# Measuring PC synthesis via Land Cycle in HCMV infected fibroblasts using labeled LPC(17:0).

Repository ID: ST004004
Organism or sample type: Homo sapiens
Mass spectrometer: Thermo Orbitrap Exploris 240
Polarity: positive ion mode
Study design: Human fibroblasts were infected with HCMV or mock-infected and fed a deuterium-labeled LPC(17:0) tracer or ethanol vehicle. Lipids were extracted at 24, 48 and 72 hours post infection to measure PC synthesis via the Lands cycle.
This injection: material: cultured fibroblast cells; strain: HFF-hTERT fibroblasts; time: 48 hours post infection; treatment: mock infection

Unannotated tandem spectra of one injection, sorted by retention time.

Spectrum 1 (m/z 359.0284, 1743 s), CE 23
ProductMz = 62.0419; 161.1024; 163.9306; 202.0778; 203.0809; 228.9642; 255.2268
Intensity = 19; 17; 19; 100; 27; 26; 18

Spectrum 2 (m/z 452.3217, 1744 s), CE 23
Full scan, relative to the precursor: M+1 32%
ProductMz = 76.9394; 110.0678; 202.0775; 244.7792; 351.3127; 387.1974
Intensity = 19; 17; 100; 21; 22; 18

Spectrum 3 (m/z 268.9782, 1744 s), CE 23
ProductMz = 52.8665; 58.9641; 69.4947; 141.6650; 184.6038; 198.7075; 215.5878; 268.9793
Intensity = 75; 82; 77; 92; 88; 99; 77; 100

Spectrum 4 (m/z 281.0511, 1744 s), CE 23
ProductMz = 53.9696; 88.9782; 210.8586; 281.0513
Intensity = 43; 55; 48; 100

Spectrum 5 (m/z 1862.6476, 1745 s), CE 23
ProductMz = 164.5240; 191.9162; 547.0658; 717.0489; 1265.9985; 1566.2648
Intensity = 67; 72; 74; 77; 78; 100

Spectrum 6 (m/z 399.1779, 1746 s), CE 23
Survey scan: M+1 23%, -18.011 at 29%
ProductMz = 52.9012; 73.0550; 101.8699; 137.9657; 169.7916; 175.0646; 228.9608; 254.0260; 265.8993; 299.1274; 330.0152; 332.7890; 358.4331; 371.1099; 399.1775
Intensity = 3; 2; 2; 2; 2; 2; 4; 2; 3; 2; 2; 2; 2; 2; 100

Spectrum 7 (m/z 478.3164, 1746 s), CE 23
ProductMz = 63.9283; 182.9428; 228.9676; 303.7700; 313.0919
Intensity = 54; 53; 100; 68; 68

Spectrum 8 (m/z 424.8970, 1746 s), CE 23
ProductMz = 83.1084; 141.0682; 154.9743; 193.1978; 228.9659; 308.3069
Intensity = 45; 53; 45; 42; 100; 47

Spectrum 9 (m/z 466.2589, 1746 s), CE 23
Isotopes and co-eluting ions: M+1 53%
ProductMz = 52.9209; 330.9922; 353.3562; 381.3999
Intensity = 87; 92; 100; 93

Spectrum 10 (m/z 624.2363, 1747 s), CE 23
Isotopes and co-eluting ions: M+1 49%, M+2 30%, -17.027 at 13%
ProductMz = 80.9721; 216.0043; 219.0671; 228.9670; 264.8149; 325.8011; 341.8513; 373.8029; 539.9579; 591.7710
Intensity = 68; 71; 74; 85; 82; 77; 74; 86; 100; 89

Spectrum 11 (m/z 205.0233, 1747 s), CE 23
ProductMz = 57.0511; 88.9782; 113.0756; 160.1721; 205.0232
Intensity = 8; 10; 7; 7; 100

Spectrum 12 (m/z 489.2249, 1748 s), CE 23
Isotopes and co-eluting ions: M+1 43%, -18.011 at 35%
ProductMz = 176.8864; 197.0660; 228.9661; 257.0337; 357.7661; 489.2245
Intensity = 5; 5; 7; 5; 5; 100

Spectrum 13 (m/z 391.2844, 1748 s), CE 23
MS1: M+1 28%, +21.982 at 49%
ProductMz = 56.9698; 100.1080; 202.0890; 209.8516; 228.9667
Intensity = 46; 52; 81; 44; 100

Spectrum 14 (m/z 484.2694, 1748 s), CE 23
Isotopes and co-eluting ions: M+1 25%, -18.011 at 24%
ProductMz = 77.0133; 90.9011; 194.9669; 228.9654; 319.9288; 346.3588; 359.0663; 376.2858; 463.3535; 484.2758
Intensity = 12; 12; 14; 100; 12; 12; 13; 13; 12; 23

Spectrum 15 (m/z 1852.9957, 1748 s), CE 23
ProductMz = 153.5617; 154.2342; 160.2034; 161.1124; 228.9617; 290.5267; 313.4564; 339.6809; 479.4417; 545.7830; 662.5466; 1381.0842
Intensity = 76; 77; 82; 85; 100; 83; 85; 85; 80; 96; 80; 89

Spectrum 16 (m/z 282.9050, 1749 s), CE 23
ProductMz = 135.9658; 202.0656; 273.6970
Intensity = 58; 100; 68

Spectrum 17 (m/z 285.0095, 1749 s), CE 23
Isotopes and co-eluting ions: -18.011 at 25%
ProductMz = 54.0716; 163.0707
Intensity = 100; 90

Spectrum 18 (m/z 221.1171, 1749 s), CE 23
ProductMz = 60.0685; 90.9764; 93.8942; 100.1123; 132.9514; 202.0657; 221.1171
Intensity = 5; 25; 4; 5; 5; 9; 100

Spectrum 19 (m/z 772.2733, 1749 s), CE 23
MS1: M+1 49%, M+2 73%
ProductMz = 80.9478; 134.0896; 151.0541; 202.0889; 333.2487; 363.1413; 612.7979; 629.4901; 673.2007; 744.7699
Intensity = 76; 53; 55; 100; 58; 60; 51; 56; 63; 51

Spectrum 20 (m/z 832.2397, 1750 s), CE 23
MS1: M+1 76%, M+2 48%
ProductMz = 221.0845; 228.9601; 228.9724; 239.0952; 240.2188; 281.0522; 299.0623; 347.7634; 355.0699; 357.7417; 359.0299; 377.4467; 415.0373; 429.0890; 489.0587; 503.1094; 725.8002; 738.7393
Intensity = 12; 10; 17; 13; 7; 17; 26; 7; 100; 7; 9; 7; 19; 13; 8; 8; 7; 7

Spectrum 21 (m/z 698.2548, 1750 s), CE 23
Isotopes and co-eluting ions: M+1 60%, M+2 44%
ProductMz = 80.0174; 84.8797; 129.0057; 137.9226; 148.0355; 294.2138; 369.1218
Intensity = 84; 88; 87; 96; 98; 90; 100

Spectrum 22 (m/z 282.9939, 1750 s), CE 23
ProductMz = 58.0438; 70.0557; 75.0575; 110.8637; 171.8320; 225.9712; 228.9634
Intensity = 82; 81; 79; 74; 72; 65; 100

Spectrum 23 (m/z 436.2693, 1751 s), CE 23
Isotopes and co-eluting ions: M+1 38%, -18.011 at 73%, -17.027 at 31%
ProductMz = 210.8443; 224.2173; 228.9651; 354.1096
Intensity = 58; 55; 100; 62

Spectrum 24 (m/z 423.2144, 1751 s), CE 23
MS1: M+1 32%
ProductMz = 60.0732; 85.9350; 88.9781; 109.8944; 196.0930; 407.9025; 419.8464; 423.2137
Intensity = 6; 7; 7; 6; 7; 7; 7; 100

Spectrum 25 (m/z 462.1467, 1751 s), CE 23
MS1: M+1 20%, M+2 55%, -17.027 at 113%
ProductMz = 58.9760; 74.0659; 182.8491; 261.8604; 385.4679
Intensity = 86; 93; 100; 99; 95

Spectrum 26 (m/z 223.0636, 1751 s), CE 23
ProductMz = 64.9325; 113.9511; 142.9966; 176.9585; 223.0632
Intensity = 22; 16; 17; 19; 100

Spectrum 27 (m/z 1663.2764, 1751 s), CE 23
ProductMz = 157.9747; 170.1773; 239.7088; 297.0269; 1164.9553
Intensity = 95; 95; 89; 96; 100

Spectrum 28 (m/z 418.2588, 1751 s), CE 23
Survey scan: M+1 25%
ProductMz = 145.0955; 219.1526; 228.9675; 313.9702
Intensity = 70; 65; 100; 70

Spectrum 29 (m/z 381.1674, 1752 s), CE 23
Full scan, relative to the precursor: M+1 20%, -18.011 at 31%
ProductMz = 194.1148; 202.0657; 228.9663; 334.1047; 381.1676
Intensity = 5; 12; 9; 5; 100

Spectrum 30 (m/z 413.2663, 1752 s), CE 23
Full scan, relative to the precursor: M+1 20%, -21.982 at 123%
ProductMz = 60.0378; 102.8531; 196.9676; 228.9638; 281.6997; 398.0695; 413.2661
Intensity = 11; 13; 13; 22; 12; 13; 100

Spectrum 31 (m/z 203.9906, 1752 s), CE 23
ProductMz = 86.1134; 99.0855; 99.1302; 129.8684; 141.0164; 202.0658; 203.9908
Intensity = 14; 17; 15; 13; 16; 26; 100

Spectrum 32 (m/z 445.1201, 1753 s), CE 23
ProductMz = 180.0640; 198.9855; 202.0889; 241.0556; 292.2667; 300.0846; 353.2526; 359.0284
Intensity = 48; 48; 100; 42; 41; 56; 47; 81

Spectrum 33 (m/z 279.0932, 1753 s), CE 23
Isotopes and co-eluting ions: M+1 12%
ProductMz = 53.1533; 77.3591; 77.6350; 93.2183; 94.6207; 116.3391; 125.5879; 193.4561; 227.5784; 279.0931
Intensity = 5; 4; 4; 4; 5; 5; 5; 4; 5; 100

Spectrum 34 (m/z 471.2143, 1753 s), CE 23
ProductMz = 67.0125; 119.9380; 189.0249; 189.0949; 201.1183; 223.8146; 471.2152
Intensity = 22; 23; 20; 22; 27; 22; 100

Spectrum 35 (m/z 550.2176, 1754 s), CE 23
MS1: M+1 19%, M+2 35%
ProductMz = 59.0470; 90.9195; 158.1029; 202.0891; 228.9675; 305.1118; 316.6805; 372.2766; 402.7262
Intensity = 53; 48; 49; 100; 92; 50; 49; 57; 53

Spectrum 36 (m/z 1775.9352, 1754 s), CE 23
ProductMz = 299.2174; 310.0562; 563.5437; 691.4069; 813.7019; 1003.9284; 1050.3656; 1107.8739; 1198.2411; 1395.4657; 1410.7166; 1478.0857
Intensity = 83; 78; 71; 74; 76; 87; 100; 99; 78; 87; 94; 77

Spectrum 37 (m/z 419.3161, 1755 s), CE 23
ProductMz = 52.0116; 125.0008; 199.2497; 228.9583; 228.9709
Intensity = 75; 94; 60; 79; 100

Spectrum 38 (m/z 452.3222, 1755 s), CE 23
ProductMz = 77.1096; 84.8850; 86.0727; 206.1861; 407.7591
Intensity = 80; 99; 100; 96; 100

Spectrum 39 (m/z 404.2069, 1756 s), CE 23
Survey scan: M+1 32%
ProductMz = 50.8982; 83.9448; 96.0686; 228.9681; 379.8614
Intensity = 24; 27; 28; 100; 23

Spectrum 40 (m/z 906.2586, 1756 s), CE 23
ProductMz = 96.0166; 133.8561; 153.9635; 228.9701; 264.8201; 355.0700; 429.0898; 768.6078; 828.5848; 873.0449
Intensity = 35; 41; 42; 49; 37; 80; 100; 36; 40; 36
